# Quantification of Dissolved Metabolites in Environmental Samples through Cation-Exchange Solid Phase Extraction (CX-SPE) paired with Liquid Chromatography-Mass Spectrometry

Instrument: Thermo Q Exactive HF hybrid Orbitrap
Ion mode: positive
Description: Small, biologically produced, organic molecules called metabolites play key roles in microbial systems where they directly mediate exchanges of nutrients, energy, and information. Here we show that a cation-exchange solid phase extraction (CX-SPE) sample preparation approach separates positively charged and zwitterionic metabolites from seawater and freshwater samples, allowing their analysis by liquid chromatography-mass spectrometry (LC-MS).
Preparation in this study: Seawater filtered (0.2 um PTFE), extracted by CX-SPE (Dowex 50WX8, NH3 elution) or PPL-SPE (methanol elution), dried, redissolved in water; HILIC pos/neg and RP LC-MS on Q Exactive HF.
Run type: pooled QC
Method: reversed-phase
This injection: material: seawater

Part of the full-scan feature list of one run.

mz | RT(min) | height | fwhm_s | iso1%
130.086 | 2.94 | 1.3e5 | 6 | -
213.282 | 2.94 | 1.1e5 | 2 | -
214.902 | 2.94 | 1.1e5 | 3 | -
162.595 | 2.94 | 1.1e5 | 2 | -
163.673 | 2.94 | 9.7e4 | 2 | -
169.122 | 2.94 | 9.0e4 | 14 | -
236.222 | 2.94 | 8.9e4 | 5 | -
145.122 | 2.94 | 3.5e5 | 5 | -
201.089 | 2.94 | 3.1e5 | 4 | -
252.198 | 2.94 | 3.0e5 | 5 | -
145.017 | 2.94 | 1.2e5 | 4 | -
207.585 | 2.94 | 1.0e5 | 5 | -
202.016 | 2.94 | 9.1e4 | 2 | -
182.106 | 2.95 | 6.6e5 | 3 | 16
101.097 | 2.95 | 5.9e5 | 4 | 6
121.557 | 2.95 | 3.8e5 | 3 | -
347.241 | 2.95 | 3.3e5 | 3 | -
186.044 | 2.95 | 3.0e5 | 4 | -
233.096 | 2.95 | 2.7e5 | 4 | -
142.123 | 2.95 | 2.0e5 | 5 | -
262.050 | 2.95 | 1.8e5 | 5 | -
263.058 | 2.95 | 1.7e5 | 4 | -
229.122 | 2.95 | 1.6e5 | 4 | -
288.112 | 2.95 | 1.3e5 | 4 | -
131.064 | 2.95 | 1.3e5 | 4 | -
191.023 | 2.95 | 8.7e4 | 10 | -
231.108 | 2.95 | 1.1e5 | 3 | -
262.238 | 2.95 | 1.0e5 | 6 | -
398.197 | 2.95 | 9.0e4 | 3 | -
237.057 | 2.95 | 7.7e4 | 3 | -
119.054 | 2.96 | 2.9e5 | 4 | -
223.039 | 2.96 | 1.1e5 | 6 | -
204.054 | 2.96 | 1.1e5 | 4 | -
110.049 | 2.96 | 1.0e5 | 3 | -
139.092 | 2.96 | 9.3e4 | 4 | -
211.144 | 2.96 | 2.6e5 | 4 | -
142.572 | 2.96 | 1.8e5 | 4 | -
202.016 | 2.96 | 9.7e4 | 2 | -
251.201 | 2.96 | 8.8e4 | 5 | -
181.084 | 2.96 | 8.0e4 | 4 | -
95.086 | 2.97 | 3.5e5 | 4 | 9
228.098 | 2.97 | 1.4e5 | 4 | -
185.097 | 2.97 | 1.5e5 | 4 | -
110.522 | 2.97 | 1.2e5 | 5 | -
99.014 | 2.98 | 7.6e4 | 7 | -
197.097 | 3.00 | 2.9e5 | 1 | -
151.091 | 3.00 | 3.3e5 | 2 | -
214.901 | 3.01 | 1.0e5 | 4 | -
219.079 | 3.03 | 1.2e5 | 4 | -
198.100 | 3.03 | 1.1e5 | 4 | -
152.095 | 3.03 | 8.9e4 | 4 | -
218.073 | 3.04 | 1.2e5 | 4 | -
159.052 | 3.04 | 1.0e5 | 5 | -
179.086 | 3.04 | 9.2e4 | 3 | -
276.071 | 3.04 | 7.6e4 | 3 | -
101.060 | 3.04 | 2.1e5 | 6 | -
158.549 | 3.04 | 1.2e5 | 3 | -
129.055 | 3.05 | 2.0e5 | 4 | -
110.522 | 3.05 | 1.2e5 | 3 | -
178.080 | 3.05 | 9.7e4 | 4 | -
147.102 | 3.05 | 7.7e4 | 5 | -
208.133 | 3.06 | 9.5e4 | 5 | -
207.159 | 3.06 | 1.8e5 | 11 | -
125.060 | 3.07 | 1.9e5 | 6 | -
252.217 | 3.07 | 1.2e5 | 12 | -
147.990 | 3.07 | 8.2e4 | 145 | -
130.967 | 3.07 | 1.1e5 | 66 | -
119.049 | 3.07 | 1.0e5 | 5 | -
127.075 | 3.08 | 8.4e4 | 4 | -
99.014 | 3.08 | 7.5e4 | 3 | -
186.149 | 3.08 | 2.3e5 | 5 | -
229.141 | 3.08 | 1.5e5 | 13 | -
95.086 | 3.09 | 6.0e5 | 4 | 7
159.102 | 3.09 | 8.0e4 | 4 | -
141.091 | 3.10 | 2.3e5 | 7 | -
213.282 | 3.10 | 1.1e5 | 8 | -
214.902 | 3.10 | 9.9e4 | 7 | -
181.084 | 3.11 | 1.3e5 | 4 | -
150.091 | 3.12 | 1.7e5 | 5 | -
192.065 | 3.12 | 8.9e4 | 4 | -
143.107 | 3.13 | 1.7e5 | 6 | -
232.154 | 3.13 | 1.2e5 | 6 | -
125.096 | 3.13 | 1.2e5 | 7 | -
127.076 | 3.13 | 7.8e4 | 12 | -
113.096 | 3.15 | 1.1e5 | 4 | -
134.060 | 3.16 | 2.7e5 | 4 | -
147.044 | 3.16 | 1.9e5 | 5 | -
200.165 | 3.17 | 2.4e5 | 24 | -
188.563 | 3.17 | 2.3e5 | 26 | -
462.291 | 3.17 | 1.7e5 | 5 | 26
457.112 | 3.17 | 1.5e5 | 8 | 23
292.100 | 3.18 | 2.2e5 | 4 | 24
110.522 | 3.18 | 1.1e5 | 6 | -
129.128 | 3.21 | 1.1e5 | 4 | -
136.076 | 3.22 | 2.0e5 | 5 | -
120.056 | 3.22 | 1.1e5 | 4 | -
214.902 | 3.22 | 9.6e4 | 7 | -
110.522 | 3.22 | 1.2e5 | 3 | -
168.138 | 3.23 | 1.1e5 | 15 | -
130.123 | 3.24 | 4.1e5 | 5 | 7
110.522 | 3.25 | 1.1e5 | 4 | -
255.944 | 3.28 | 1.5e5 | 371 | -
139.092 | 3.28 | 1.3e5 | 4 | -
260.151 | 3.28 | 1.3e5 | 43 | -
110.522 | 3.30 | 1.3e5 | 2 | -
214.902 | 3.30 | 8.9e4 | 8 | -
202.086 | 3.31 | 1.2e5 | 5 | -
99.014 | 3.31 | 8.3e4 | 9 | -
110.522 | 3.34 | 1.3e5 | 2 | -
213.924 | 3.35 | 8.9e4 | 3 | -
134.090 | 3.36 | 2.9e5 | 4 | -
138.055 | 3.36 | 1.8e5 | 6 | -
152.099 | 3.36 | 1.5e5 | 5 | -
271.152 | 3.37 | 1.1e5 | 8 | -
226.180 | 3.38 | 1.5e5 | 7 | -
110.522 | 3.39 | 1.3e5 | 3 | -
180.102 | 3.39 | 9.3e4 | 7 | -
301.137 | 3.40 | 9.4e4 | 8 | -
223.046 | 3.41 | 9.8e4 | 3 | -
214.902 | 3.42 | 8.1e4 | 2 | -
130.065 | 3.42 | 1.8e5 | 4 | -
322.051 | 3.42 | 1.0e5 | 4 | -
188.564 | 3.44 | 2.5e5 | 7 | -
110.522 | 3.44 | 1.5e5 | 4 | -
190.050 | 3.45 | 9.0e4 | 5 | -
267.207 | 3.45 | 7.7e4 | 4 | -
214.902 | 3.46 | 8.6e4 | 8 | -
92.523 | 3.47 | 9.3e4 | 161 | -
213.282 | 3.47 | 9.2e4 | 4 | -
157.047 | 3.48 | 2.8e5 | 115 | -
358.244 | 3.48 | 9.5e4 | 5 | -
135.117 | 3.49 | 8.7e4 | 5 | -
116.002 | 3.54 | 5.7e5 | 337 | -
143.107 | 3.54 | 1.9e5 | 5 | -
110.522 | 3.54 | 1.5e5 | 6 | -
125.096 | 3.54 | 1.3e5 | 6 | -
163.039 | 3.55 | 3.0e5 | 5 | -
135.044 | 3.55 | 2.9e5 | 5 | 10
296.243 | 3.55 | 1.5e5 | 9 | -
157.086 | 3.55 | 1.5e5 | 5 | -
265.191 | 3.55 | 1.5e5 | 4 | -
175.097 | 3.55 | 1.1e5 | 4 | -
168.565 | 3.55 | 1.0e5 | 5 | -
338.025 | 3.55 | 9.5e4 | 4 | -
219.104 | 3.55 | 7.7e4 | 4 | -
219.543 | 3.56 | 2.7e5 | 3 | 17
254.070 | 3.56 | 1.3e5 | 4 | -
208.036 | 3.56 | 1.1e5 | 3 | -
210.538 | 3.56 | 2.9e5 | 4 | 26
188.563 | 3.56 | 2.5e5 | 4 | -
231.051 | 3.57 | 2.8e5 | 3 | 28
148.052 | 3.57 | 1.2e5 | 4 | -
102.533 | 3.57 | 1.0e5 | 10 | -
234.034 | 3.57 | 7.7e4 | 4 | -
141.091 | 3.57 | 1.5e5 | 6 | -
459.526 | 3.57 | 1.1e5 | 10 | -
157.134 | 3.58 | 4.9e5 | 5 | 9
150.091 | 3.58 | 8.0e4 | 6 | -
418.051 | 3.58 | 3.8e5 | 11 | -
243.044 | 3.58 | 1.6e5 | 4 | -
834.092 | 3.58 | 1.0e5 | 10 | 34
439.563 | 3.59 | 4.3e5 | 8 | -
418.553 | 3.59 | 7.7e4 | 5 | -
188.563 | 3.60 | 2.7e5 | 2 | -
110.522 | 3.60 | 1.7e5 | 4 | -
102.533 | 3.60 | 1.2e5 | 3 | -
440.065 | 3.61 | 1.1e5 | 8 | -
437.236 | 3.63 | 6.7e5 | 5 | 18
415.254 | 3.63 | 2.7e5 | 4 | -
460.312 | 3.63 | 2.7e5 | 5 | 22
162.091 | 3.63 | 1.6e5 | 4 | -
316.064 | 3.63 | 1.5e5 | 3 | 21
241.105 | 3.64 | 2.8e5 | 4 | 13
264.181 | 3.64 | 2.0e5 | 4 | -
226.180 | 3.64 | 1.9e5 | 7 | -
91.028 | 3.64 | 1.4e5 | 174 | -
136.076 | 3.64 | 1.1e5 | 7 | -
113.060 | 3.64 | 4.0e5 | 4 | 8
236.149 | 3.64 | 1.4e5 | 4 | -
219.123 | 3.64 | 1.3e5 | 4 | -
188.563 | 3.66 | 2.8e5 | 3 | -
185.117 | 3.66 | 8.7e4 | 4 | -
214.902 | 3.67 | 8.7e4 | 6 | -
204.139 | 3.68 | 8.8e4 | 4 | -
188.563 | 3.68 | 2.7e5 | 3 | -
102.533 | 3.69 | 1.1e5 | 2 | -
446.260 | 3.69 | 3.4e5 | 3 | 23
195.088 | 3.70 | 1.3e5 | 9 | -
173.081 | 3.72 | 6.7e5 | 4 | 8
438.555 | 3.72 | 2.4e5 | 10 | 42
155.070 | 3.72 | 1.6e5 | 4 | -
111.044 | 3.72 | 1.4e5 | 4 | -
141.037 | 3.72 | 1.2e5 | 4 | -
446.552 | 3.73 | 3.0e5 | 9 | 33
214.070 | 3.73 | 1.2e5 | 3 | -
102.533 | 3.73 | 1.0e5 | 2 | -
188.563 | 3.74 | 2.8e5 | 3 | -
214.902 | 3.74 | 8.6e4 | 4 | -
102.533 | 3.75 | 1.3e5 | 2 | -
124.076 | 3.76 | 1.2e5 | 4 | -
